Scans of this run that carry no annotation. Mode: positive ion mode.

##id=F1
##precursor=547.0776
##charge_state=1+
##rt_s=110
ProductMz | Intensity %
379.048 | 100
55.935 | 44
64.032 | 42
289.051 | 36
310.985 | 31
194.003 | 28
335.057 | 25
230.003 | 21
220.018 | 18
107.086 | 17
244.018 | 17
179.987 | 17
72.938 | 16
324.999 | 16

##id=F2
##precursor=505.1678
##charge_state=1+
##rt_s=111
ProductMz | Intensity %
342.107 | 100
343.114 | 68
505.161 | 18
311.089 | 14
324.081 | 10
327.083 | 10
344.118 | 6
64.948 | 6
191.031 | 4
89.060 | 2
55.935 | 2
177.016 | 2
181.049 | 1
328.086 | 1

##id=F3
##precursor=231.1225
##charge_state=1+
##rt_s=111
ProductMz | Intensity %
83.086 | 100
111.081 | 40
153.018 | 21
175.096 | 21
57.034 | 16
55.055 | 15
157.086 | 15
69.070 | 13
139.075 | 8
105.034 | 7
231.122 | 7
64.018 | 6
129.091 | 6
84.089 | 5

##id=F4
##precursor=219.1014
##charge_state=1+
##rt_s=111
ProductMz | Intensity %
189.091 | 100
174.067 | 47
219.101 | 44
201.091 | 42
159.080 | 30
131.085 | 27
157.065 | 18
141.070 | 16
129.070 | 14
169.064 | 14
175.075 | 12
186.067 | 12
190.094 | 12
158.073 | 8

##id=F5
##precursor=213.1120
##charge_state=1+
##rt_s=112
ProductMz | Intensity %
167.070 | 100
107.049 | 48
83.086 | 31
163.075 | 28
213.112 | 20
135.080 | 19
111.081 | 16
88.076 | 11
157.086 | 10
168.073 | 8
175.097 | 8
195.102 | 7
55.055 | 6
93.070 | 6

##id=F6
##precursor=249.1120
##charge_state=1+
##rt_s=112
ProductMz | Intensity %
249.112 | 100
159.080 | 81
187.075 | 58
131.085 | 38
204.078 | 37
189.091 | 31
161.096 | 24
231.101 | 22
129.070 | 22
171.080 | 17
157.064 | 17
216.078 | 14
199.074 | 10
143.085 | 9

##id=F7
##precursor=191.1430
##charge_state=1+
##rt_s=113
ProductMz | Intensity %
191.143 | 100
107.086 | 16
173.132 | 11
121.101 | 10
133.101 | 9
135.080 | 7
69.034 | 7
131.085 | 6
149.132 | 6
83.050 | 6
147.117 | 5
135.117 | 5
149.096 | 4
69.070 | 4

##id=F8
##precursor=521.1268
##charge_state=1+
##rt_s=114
ProductMz | Intensity %
63.886 | 100
521.127 | 83
206.056 | 20
191.031 | 12
207.063 | 12
192.003 | 11
493.828 | 7
436.013 | 7
300.334 | 6
175.001 | 6
406.692 | 6

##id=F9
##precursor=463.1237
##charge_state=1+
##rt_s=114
ProductMz | Intensity %
153.018 | 100
446.262 | 28
275.091 | 20
247.096 | 15
154.022 | 5
221.081 | 5
232.072 | 5
293.102 | 3
223.096 | 3
276.094 | 3
244.072 | 2
249.075 | 2
211.060 | 2
204.078 | 2

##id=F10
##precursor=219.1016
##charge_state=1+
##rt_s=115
ProductMz | Intensity %
189.091 | 100
174.067 | 46
219.102 | 41
201.091 | 38
159.080 | 28
131.086 | 27
157.065 | 18
141.070 | 17
129.070 | 14
169.065 | 13
175.075 | 13
186.068 | 11
190.094 | 10
158.073 | 7

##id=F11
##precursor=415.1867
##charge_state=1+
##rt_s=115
ProductMz | Intensity %
383.160 | 100
206.081 | 74
204.102 | 61
415.184 | 46
384.163 | 16
247.108 | 15
259.108 | 11
204.066 | 10
224.128 | 9
178.086 | 9
212.129 | 7
174.055 | 7
108.081 | 7
355.165 | 7

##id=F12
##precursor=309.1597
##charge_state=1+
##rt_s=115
ProductMz | Intensity %
309.160 | 100
121.089 | 16
291.149 | 10
144.081 | 9
249.115 | 9
153.018 | 9
250.122 | 8
292.156 | 7
184.100 | 6
231.104 | 6
263.154 | 6
220.112 | 5
247.099 | 5
236.144 | 5

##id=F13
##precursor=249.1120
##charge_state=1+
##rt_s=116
ProductMz | Intensity %
249.113 | 100
159.080 | 85
187.075 | 58
204.078 | 39
189.091 | 35
131.086 | 32
129.070 | 26
231.101 | 25
161.096 | 21
157.064 | 18
171.080 | 16
216.078 | 11
199.075 | 10
203.070 | 10

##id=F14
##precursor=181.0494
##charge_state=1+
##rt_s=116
ProductMz | Intensity %
181.049 | 100
163.039 | 68
171.065 | 15
139.039 | 8
65.039 | 7
85.029 | 7
153.055 | 6
84.960 | 5
164.042 | 5
67.055 | 5
110.037 | 4
135.044 | 4
97.065 | 4
125.060 | 4

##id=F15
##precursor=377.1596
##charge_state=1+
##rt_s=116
ProductMz | Intensity %
163.075 | 100
151.039 | 55
107.049 | 34
178.062 | 30
137.060 | 13
149.060 | 13
153.054 | 10
161.060 | 10
135.080 | 9
181.086 | 9
164.079 | 8
103.054 | 7
135.044 | 6
196.073 | 5

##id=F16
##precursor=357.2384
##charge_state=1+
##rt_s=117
ProductMz | Intensity %
114.091 | 100
85.065 | 24
208.133 | 23
228.159 | 22
113.060 | 15
132.102 | 10
96.081 | 9
245.185 | 9
227.175 | 7
190.122 | 6
207.149 | 4
115.095 | 3
69.070 | 3
113.107 | 3

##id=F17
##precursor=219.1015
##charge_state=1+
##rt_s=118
ProductMz | Intensity %
189.091 | 100
174.067 | 44
219.101 | 42
201.091 | 40
131.085 | 27
159.080 | 26
157.065 | 18
141.070 | 16
129.070 | 13
169.064 | 12
175.075 | 12
186.068 | 11
190.094 | 10
158.073 | 7

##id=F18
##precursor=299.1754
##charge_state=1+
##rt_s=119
ProductMz | Intensity %
196.112 | 100
104.071 | 18
299.175 | 16
197.115 | 10
170.096 | 7
86.060 | 7
281.165 | 4
142.086 | 4
181.088 | 3
74.061 | 3
182.096 | 2
124.076 | 2
263.154 | 2
214.122 | 2

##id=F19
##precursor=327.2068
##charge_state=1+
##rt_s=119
ProductMz | Intensity %
327.206 | 100
174.091 | 52
114.091 | 51
154.122 | 15
266.155 | 10
166.122 | 8
269.164 | 7
309.196 | 7
283.181 | 6
160.075 | 5
58.066 | 4
239.154 | 4
168.138 | 2
144.081 | 2

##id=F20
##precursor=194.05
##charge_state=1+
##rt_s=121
ProductMz | Intensity %
194.053 | 100
133.028 | 87
177.054 | 55
145.028 | 48
178.026 | 36
165.055 | 17
137.060 | 16
149.060 | 15
134.031 | 13
179.030 | 7
117.034 | 6
163.039 | 5
166.058 | 3
161.023 | 3

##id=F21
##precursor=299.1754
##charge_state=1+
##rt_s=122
ProductMz | Intensity %
196.112 | 100
104.071 | 18
299.175 | 14
197.115 | 8
86.060 | 8
170.096 | 7
211.075 | 6
281.164 | 5
114.092 | 4
74.061 | 4
267.065 | 4
181.089 | 3
142.086 | 3
198.128 | 3

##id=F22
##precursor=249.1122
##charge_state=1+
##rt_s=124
ProductMz | Intensity %
249.113 | 100
159.080 | 83
187.075 | 54
204.078 | 37
131.085 | 34
189.091 | 30
161.096 | 24
129.070 | 24
231.101 | 22
157.065 | 18
171.080 | 16
216.078 | 16
143.086 | 10
199.075 | 10

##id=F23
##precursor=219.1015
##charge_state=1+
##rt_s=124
ProductMz | Intensity %
219.101 | 100
175.075 | 29
174.067 | 6
176.079 | 6
147.080 | 4
189.091 | 3
91.054 | 3
117.070 | 2
160.052 | 2
145.065 | 2
201.091 | 2
115.054 | 2
131.086 | 2
159.080 | 2

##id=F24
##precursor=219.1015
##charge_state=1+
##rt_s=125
ProductMz | Intensity %
219.101 | 100
175.075 | 25
174.067 | 6
189.091 | 4
201.091 | 3
147.080 | 3
176.079 | 3
91.055 | 2
159.080 | 2
145.065 | 2
117.070 | 2
160.052 | 2
115.054 | 1
131.085 | 1

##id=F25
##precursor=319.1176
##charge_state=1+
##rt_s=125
ProductMz | Intensity %
177.055 | 100
151.039 | 94
149.060 | 57
241.086 | 14
63.970 | 13
213.091 | 9
273.112 | 9
178.058 | 7
137.059 | 7
181.063 | 6
152.042 | 5
114.091 | 5
151.075 | 3
163.039 | 3

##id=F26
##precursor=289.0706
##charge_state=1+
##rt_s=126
ProductMz | Intensity %
139.039 | 100
205.049 | 18
163.039 | 16
151.039 | 8
179.034 | 7
111.008 | 6
289.070 | 6
140.042 | 6
179.070 | 5
229.049 | 3
271.060 | 3
247.060 | 2
164.045 | 2
162.031 | 2

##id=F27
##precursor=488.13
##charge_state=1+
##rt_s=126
ProductMz | Intensity %
139.039 | 100
181.049 | 41
140.042 | 15
182.053 | 8
151.039 | 7
205.049 | 4
163.039 | 2
64.017 | 2
123.044 | 2
114.092 | 1
152.042 | 1
171.065 | 1

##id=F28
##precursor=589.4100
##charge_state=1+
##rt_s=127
ProductMz | Intensity %
588.409 | 100
589.412 | 79

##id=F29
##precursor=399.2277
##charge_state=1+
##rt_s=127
ProductMz | Intensity %
399.228 | 100
356.185 | 46
58.066 | 22
227.118 | 21
252.138 | 19
174.091 | 19
368.185 | 18
169.086 | 16
160.076 | 14
200.107 | 12
264.138 | 10
188.107 | 9
122.096 | 8
295.180 | 8

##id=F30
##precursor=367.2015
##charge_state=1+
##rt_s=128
ProductMz | Intensity %
180.102 | 100
367.201 | 62
156.081 | 17
337.191 | 10
206.117 | 10
305.165 | 9
181.105 | 6
144.081 | 6
222.127 | 6
349.191 | 4
194.117 | 4
236.128 | 4
134.096 | 3
317.165 | 3

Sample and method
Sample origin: Euphorbiaceae
Acquired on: Q-Exactive Plus
Preparation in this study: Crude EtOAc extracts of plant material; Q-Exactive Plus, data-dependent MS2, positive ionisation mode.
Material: plant crude extract
Extract: ethyl acetate
Method: Q-Exactive Plus, ddMS2, positive mode
Setting: New Caledonia
Data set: New Caledonian Euphorbiaceae part1
Accession: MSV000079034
